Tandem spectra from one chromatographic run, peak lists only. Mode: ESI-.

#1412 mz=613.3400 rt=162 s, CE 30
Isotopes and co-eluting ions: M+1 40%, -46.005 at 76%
```
613.339 ... 100
280.236 ... 25
477.282 ... 18
279.233 ... 16
277.181 ... 11
355.176 ... 5
217.086 ... 5
257.155 ... 4
485.282 ... 3
545.269 ... 3
152.996 ... 2
188.164 ... 2
120.080 ... 2
351.839 ... 2
229.872 ... 2
406.790 ... 2
335.150 ... 2
361.013 ... 2
109.118 ... 2
166.962 ... 1
105.064 ... 1
```

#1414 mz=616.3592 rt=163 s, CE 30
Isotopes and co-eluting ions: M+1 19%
```
616.357 ... 100
96.960 ... 33
96.970 ... 33
356.179 ... 32
355.176 ... 29
308.159 ... 17
307.154 ... 12
397.186 ... 10
398.190 ... 10
279.234 ... 9
78.959 ... 9
409.219 ... 7
77.888 ... 7
486.287 ... 7
237.113 ... 7
193.989 ... 7
380.768 ... 7
277.181 ... 6
409.189 ... 6
237.779 ... 6
```

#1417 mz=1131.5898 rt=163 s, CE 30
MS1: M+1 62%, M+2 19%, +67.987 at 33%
```
279.233 ... 100
476.279 ... 98
544.266 ... 27
933.889 ... 16
830.320 ... 13
730.620 ... 13
698.577 ... 13
859.420 ... 12
292.015 ... 12
327.300 ... 12
443.223 ... 12
270.066 ... 12
777.976 ... 12
885.207 ... 12
112.934 ... 10
```

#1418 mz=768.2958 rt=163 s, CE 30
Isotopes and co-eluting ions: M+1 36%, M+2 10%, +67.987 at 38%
```
112.986 ... 100
180.973 ... 11
458.361 ... 5
376.242 ... 5
424.026 ... 4
263.733 ... 4
365.712 ... 4
141.980 ... 4
368.956 ... 4
115.933 ... 4
172.886 ... 4
262.047 ... 3
```

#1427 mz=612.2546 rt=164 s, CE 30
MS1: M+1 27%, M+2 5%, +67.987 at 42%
```
279.233 ... 100
476.279 ... 45
544.266 ... 8
196.038 ... 4
152.996 ... 3
486.286 ... 3
408.295 ... 3
```

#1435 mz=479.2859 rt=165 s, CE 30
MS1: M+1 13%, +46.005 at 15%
```
280.237 ... 100
282.242 ... 68
281.240 ... 57
148.833 ... 26
279.233 ... 25
148.841 ... 17
152.996 ... 16
148.850 ... 12
148.823 ... 12
148.815 ... 10
171.006 ... 9
148.807 ... 9
148.858 ... 9
148.162 ... 7
454.968 ... 6
222.240 ... 5
80.876 ... 5
169.132 ... 5
```

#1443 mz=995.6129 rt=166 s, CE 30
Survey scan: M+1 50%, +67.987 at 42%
```
279.233 ... 100
476.279 ... 29
196.038 ... 4
407.291 ... 3
```

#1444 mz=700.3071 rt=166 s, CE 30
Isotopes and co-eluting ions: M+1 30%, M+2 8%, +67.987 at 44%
```
112.986 ... 100
279.233 ... 5
```

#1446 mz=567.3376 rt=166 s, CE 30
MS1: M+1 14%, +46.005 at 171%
```
280.237 ... 100
281.240 ... 53
282.242 ... 39
279.233 ... 36
507.318 ... 22
486.287 ... 12
100.933 ... 6
158.975 ... 6
124.141 ... 5
357.091 ... 5
115.870 ... 5
```

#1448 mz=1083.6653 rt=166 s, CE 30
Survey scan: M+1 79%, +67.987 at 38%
```
279.233 ... 100
504.310 ... 76
253.145 ... 9
935.060 ... 8
340.227 ... 8
966.191 ... 8
757.437 ... 8
254.185 ... 8
224.098 ... 8
517.526 ... 8
403.309 ... 8
160.926 ... 7
125.024 ... 7
```

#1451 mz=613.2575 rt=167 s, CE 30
```
280.237 ... 100
279.233 ... 70
477.282 ... 69
148.836 ... 31
148.829 ... 24
277.181 ... 18
148.823 ... 18
217.087 ... 17
545.270 ... 17
148.842 ... 16
152.996 ... 15
148.817 ... 14
148.848 ... 13
196.038 ... 10
148.810 ... 10
257.155 ... 9
112.985 ... 9
298.340 ... 8
516.479 ... 8
289.905 ... 8
553.420 ... 8
78.019 ... 7
179.225 ... 7
154.090 ... 6
```

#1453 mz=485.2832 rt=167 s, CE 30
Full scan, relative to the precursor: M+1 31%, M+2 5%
```
485.283 ... 100
485.366 ... 1
485.201 ... 1
485.217 ... 1
```

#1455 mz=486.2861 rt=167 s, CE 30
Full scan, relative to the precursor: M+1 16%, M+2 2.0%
```
486.286 ... 100
486.368 ... 1
```

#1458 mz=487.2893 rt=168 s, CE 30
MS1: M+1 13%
```
487.289 ... 100
176.977 ... 1
279.233 ... 1
307.061 ... 1
131.904 ... 1
221.904 ... 1
321.201 ... 1
166.106 ... 1
474.499 ... 1
123.047 ... 1
114.091 ... 1
```

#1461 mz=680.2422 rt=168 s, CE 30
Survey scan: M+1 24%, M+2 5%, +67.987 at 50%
```
279.233 ... 100
476.279 ... 63
544.265 ... 15
112.985 ... 9
408.296 ... 6
407.293 ... 5
196.038 ... 5
152.996 ... 4
529.977 ... 4
472.861 ... 4
151.104 ... 4
152.029 ... 4
460.385 ... 4
172.097 ... 3
```

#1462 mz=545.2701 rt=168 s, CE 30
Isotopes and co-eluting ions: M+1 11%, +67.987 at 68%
```
280.237 ... 100
163.077 ... 44
279.233 ... 36
477.281 ... 20
196.038 ... 6
152.996 ... 5
281.249 ... 3
```

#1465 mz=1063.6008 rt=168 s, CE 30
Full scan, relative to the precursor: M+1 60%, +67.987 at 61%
```
279.233 ... 100
476.279 ... 83
408.294 ... 16
487.688 ... 15
609.409 ... 14
878.057 ... 13
248.153 ... 13
904.373 ... 12
561.918 ... 12
128.034 ... 12
519.593 ... 11
104.126 ... 11
350.877 ... 11
157.840 ... 11
327.135 ... 11
293.750 ... 11
539.892 ... 11
```

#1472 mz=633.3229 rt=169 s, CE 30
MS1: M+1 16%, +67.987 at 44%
```
112.986 ... 100
113.989 ... 9
485.283 ... 8
467.043 ... 5
153.869 ... 5
```

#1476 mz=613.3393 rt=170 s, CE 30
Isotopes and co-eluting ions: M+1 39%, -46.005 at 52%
```
613.339 ... 100
280.237 ... 39
477.282 ... 23
279.233 ... 19
277.181 ... 8
485.282 ... 7
545.273 ... 5
217.087 ... 5
355.177 ... 4
555.623 ... 4
202.867 ... 4
470.711 ... 4
538.889 ... 3
400.299 ... 3
475.160 ... 3
152.996 ... 3
222.988 ... 3
237.771 ... 3
245.092 ... 3
```

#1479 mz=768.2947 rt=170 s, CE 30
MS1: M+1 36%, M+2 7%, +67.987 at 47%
```
112.986 ... 100
94.914 ... 6
624.249 ... 6
508.887 ... 6
180.973 ... 6
407.322 ... 6
358.830 ... 6
200.889 ... 5
170.184 ... 5
337.732 ... 5
106.848 ... 5
142.822 ... 5
258.840 ... 5
184.826 ... 4
```

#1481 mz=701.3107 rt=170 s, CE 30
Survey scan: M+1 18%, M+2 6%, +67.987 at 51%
```
112.986 ... 100
113.989 ... 13
485.285 ... 11
486.977 ... 10
265.909 ... 10
218.088 ... 9
173.110 ... 9
453.826 ... 9
385.109 ... 9
470.672 ... 8
214.213 ... 8
128.915 ... 8
```

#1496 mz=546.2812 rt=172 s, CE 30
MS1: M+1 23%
```
163.077 ... 100
164.080 ... 56
279.233 ... 55
280.236 ... 53
281.239 ... 53
478.293 ... 30
125.110 ... 15
118.970 ... 14
91.010 ... 13
373.912 ... 13
195.888 ... 13
99.953 ... 12
```

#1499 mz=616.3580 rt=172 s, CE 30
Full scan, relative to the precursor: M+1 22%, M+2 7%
```
616.357 ... 100
148.836 ... 57
148.826 ... 40
96.960 ... 38
148.845 ... 37
96.970 ... 34
356.180 ... 33
148.817 ... 32
355.177 ... 32
148.854 ... 26
214.259 ... 15
403.999 ... 14
423.733 ... 14
78.959 ... 14
493.694 ... 13
407.871 ... 13
517.938 ... 13
439.877 ... 13
366.654 ... 13
356.270 ... 13
148.808 ... 12
150.014 ... 12
150.809 ... 12
146.184 ... 12
87.048 ... 11
```

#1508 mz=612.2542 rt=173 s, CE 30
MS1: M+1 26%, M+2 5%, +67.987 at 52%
```
279.233 ... 100
476.279 ... 49
544.266 ... 9
196.038 ... 6
486.287 ... 5
152.996 ... 4
```

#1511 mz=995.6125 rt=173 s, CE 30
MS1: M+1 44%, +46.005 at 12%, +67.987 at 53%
```
279.233 ... 100
476.278 ... 27
419.895 ... 7
386.306 ... 7
696.440 ... 7
494.555 ... 7
337.024 ... 7
115.981 ... 6
398.794 ... 6
249.830 ... 6
103.920 ... 5
```

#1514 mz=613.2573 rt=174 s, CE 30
```
280.237 ... 100
477.282 ... 49
279.233 ... 39
277.181 ... 19
545.270 ... 12
519.392 ... 12
598.059 ... 10
142.928 ... 10
217.087 ... 9
523.210 ... 9
356.815 ... 9
85.959 ... 8
```

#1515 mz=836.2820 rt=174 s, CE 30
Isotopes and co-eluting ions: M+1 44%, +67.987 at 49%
```
112.986 ... 100
148.836 ... 55
248.961 ... 20
549.682 ... 16
321.733 ... 13
317.759 ... 13
751.530 ... 13
92.105 ... 12
```

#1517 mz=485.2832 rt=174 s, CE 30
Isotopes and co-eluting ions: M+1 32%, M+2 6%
```
485.283 ... 100
485.366 ... 1
485.201 ... 1
485.217 ... 1
```

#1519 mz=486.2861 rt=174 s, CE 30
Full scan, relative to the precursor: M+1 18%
```
486.286 ... 100
486.202 ... 1
```

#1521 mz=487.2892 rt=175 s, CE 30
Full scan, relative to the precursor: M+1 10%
```
487.289 ... 100
176.854 ... 2
276.232 ... 2
278.023 ... 2
77.988 ... 1
220.176 ... 1
```

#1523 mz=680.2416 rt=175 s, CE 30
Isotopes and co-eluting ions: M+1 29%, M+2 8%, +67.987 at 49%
```
279.233 ... 100
476.278 ... 55
544.267 ... 20
112.986 ... 8
290.875 ... 7
173.930 ... 6
459.664 ... 6
332.067 ... 6
409.406 ... 6
371.855 ... 6
184.858 ... 6
214.005 ... 5
207.883 ... 5
313.294 ... 5
245.032 ... 5
```

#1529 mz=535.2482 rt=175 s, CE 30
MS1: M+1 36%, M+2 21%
```
280.236 ... 100
279.233 ... 69
246.232 ... 38
408.076 ... 35
164.163 ... 33
298.297 ... 32
```

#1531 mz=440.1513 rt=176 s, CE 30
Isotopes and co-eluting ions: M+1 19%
```
100.934 ... 100
99.926 ... 89
395.152 ... 67
148.833 ... 63
148.824 ... 37
148.843 ... 34
116.928 ... 32
148.816 ... 27
148.851 ... 25
144.923 ... 18
348.191 ... 14
148.860 ... 14
350.370 ... 14
169.018 ... 13
244.756 ... 12
114.846 ... 12
259.194 ... 12
```

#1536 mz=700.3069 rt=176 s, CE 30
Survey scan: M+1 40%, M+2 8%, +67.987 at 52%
```
112.986 ... 100
279.233 ... 9
354.881 ... 5
434.445 ... 5
141.953 ... 4
318.041 ... 4
114.011 ... 4
637.658 ... 4
126.951 ... 4
310.048 ... 4
151.146 ... 4
```

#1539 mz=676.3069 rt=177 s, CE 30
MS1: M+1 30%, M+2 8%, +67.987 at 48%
```
112.986 ... 100
```

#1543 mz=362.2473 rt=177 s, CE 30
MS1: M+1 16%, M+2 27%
```
173.492 ... 100
173.483 ... 63
283.972 ... 30
122.383 ... 26
109.393 ... 25
306.530 ... 25
82.790 ... 23
177.920 ... 23
218.665 ... 23
143.166 ... 21
```

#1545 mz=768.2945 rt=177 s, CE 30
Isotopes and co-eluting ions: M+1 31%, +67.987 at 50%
```
112.986 ... 100
540.955 ... 11
97.954 ... 10
188.839 ... 10
424.171 ... 10
108.083 ... 9
130.987 ... 9
123.971 ... 9
96.974 ... 9
142.930 ... 8
```

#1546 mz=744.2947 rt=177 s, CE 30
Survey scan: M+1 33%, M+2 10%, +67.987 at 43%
```
112.986 ... 100
180.973 ... 11
267.191 ... 4
641.123 ... 4
360.108 ... 3
351.124 ... 3
289.969 ... 3
475.309 ... 3
203.920 ... 3
109.974 ... 3
459.020 ... 3
```

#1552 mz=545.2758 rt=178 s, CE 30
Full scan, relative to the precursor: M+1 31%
```
163.077 ... 100
280.237 ... 94
279.233 ... 33
477.282 ... 14
196.038 ... 6
152.996 ... 5
499.268 ... 4
423.231 ... 4
132.116 ... 4
75.895 ... 4
```

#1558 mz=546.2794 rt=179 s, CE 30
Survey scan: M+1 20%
```
163.077 ... 100
279.233 ... 77
164.080 ... 76
281.239 ... 42
280.236 ... 38
478.289 ... 30
300.753 ... 22
131.880 ... 20
407.091 ... 19
225.863 ... 19
```

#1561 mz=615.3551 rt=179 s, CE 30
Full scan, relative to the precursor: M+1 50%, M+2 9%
```
615.353 ... 100
355.176 ... 70
307.155 ... 22
485.282 ... 21
237.114 ... 19
450.412 ... 16
397.187 ... 12
613.450 ... 12
214.790 ... 12
395.325 ... 11
423.103 ... 11
406.366 ... 11
166.880 ... 11
540.445 ... 10
89.124 ... 10
```

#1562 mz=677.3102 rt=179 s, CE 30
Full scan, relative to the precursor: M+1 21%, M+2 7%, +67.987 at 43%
```
112.986 ... 100
606.797 ... 6
113.989 ... 6
616.427 ... 6
458.949 ... 5
550.920 ... 5
```

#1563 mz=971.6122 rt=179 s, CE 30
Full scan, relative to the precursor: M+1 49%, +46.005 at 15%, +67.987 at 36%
```
279.233 ... 100
148.836 ... 22
476.280 ... 20
148.826 ... 16
148.845 ... 13
148.817 ... 12
148.853 ... 8
196.038 ... 7
148.809 ... 6
255.233 ... 6
952.946 ... 5
741.805 ... 5
591.785 ... 5
148.862 ... 5
616.940 ... 5
148.894 ... 4
144.160 ... 4
```

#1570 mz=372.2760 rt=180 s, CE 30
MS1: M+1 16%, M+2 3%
```
162.210 ... 100
264.162 ... 98
193.203 ... 96
170.811 ... 94
346.887 ... 92
228.026 ... 88
```

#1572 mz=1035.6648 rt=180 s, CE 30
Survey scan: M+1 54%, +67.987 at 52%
```
255.233 ... 100
480.310 ... 50
495.172 ... 6
845.539 ... 5
549.312 ... 5
280.939 ... 5
585.898 ... 5
638.095 ... 5
790.637 ... 5
492.007 ... 4
299.756 ... 4
```

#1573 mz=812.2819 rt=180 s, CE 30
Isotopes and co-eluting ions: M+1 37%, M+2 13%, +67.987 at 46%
```
112.986 ... 100
180.973 ... 14
485.284 ... 9
248.961 ... 8
141.969 ... 6
218.040 ... 6
364.025 ... 5
204.996 ... 5
227.158 ... 5
93.994 ... 5
```

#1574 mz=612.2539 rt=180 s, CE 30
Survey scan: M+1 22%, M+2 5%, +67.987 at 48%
```
279.233 ... 100
476.279 ... 46
544.265 ... 14
152.995 ... 6
408.295 ... 6
486.289 ... 5
116.929 ... 4
196.038 ... 3
252.037 ... 3
211.137 ... 3
602.474 ... 3
228.270 ... 3
```

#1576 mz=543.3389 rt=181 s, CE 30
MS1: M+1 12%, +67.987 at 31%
```
256.237 ... 100
407.292 ... 54
257.240 ... 46
255.233 ... 45
258.242 ... 41
483.320 ... 15
339.201 ... 12
451.176 ... 7
409.195 ... 6
242.080 ... 6
366.378 ... 6
493.410 ... 5
124.855 ... 5
409.158 ... 5
```

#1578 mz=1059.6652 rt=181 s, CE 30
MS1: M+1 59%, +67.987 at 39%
```
255.233 ... 100
279.233 ... 93
504.311 ... 49
480.310 ... 40
1034.656 ... 21
406.912 ... 20
303.977 ... 19
823.201 ... 18
281.925 ... 18
84.021 ... 17
354.335 ... 17
705.927 ... 17
406.954 ... 16
```

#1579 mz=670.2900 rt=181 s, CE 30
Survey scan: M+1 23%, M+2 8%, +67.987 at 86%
```
174.956 ... 100
148.831 ... 34
146.961 ... 32
148.850 ... 13
148.844 ... 11
148.820 ... 11
148.825 ... 11
148.838 ... 9
279.233 ... 8
318.347 ... 7
596.208 ... 7
148.855 ... 6
541.531 ... 6
371.790 ... 6
```

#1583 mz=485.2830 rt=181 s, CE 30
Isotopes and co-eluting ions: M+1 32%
```
485.283 ... 100
485.201 ... 1
485.365 ... 1
```

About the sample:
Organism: Helicoverpa armigera
MS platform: Thermo Fusion Tribrid Orbitrap
Preparation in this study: Lipids extracted from whole larvae with MTBE/methanol/water (Matyash); reversed-phase UPLC, Orbitrap Fusion Tribrid, ESI positive and negative modes, MS1 120,000 resolution, data-dependent MS/MS.
Time: mid response (12-24 h)
Treatment: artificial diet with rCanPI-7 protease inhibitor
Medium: artificial diet
Material: whole larvae
Method: negative mode
Data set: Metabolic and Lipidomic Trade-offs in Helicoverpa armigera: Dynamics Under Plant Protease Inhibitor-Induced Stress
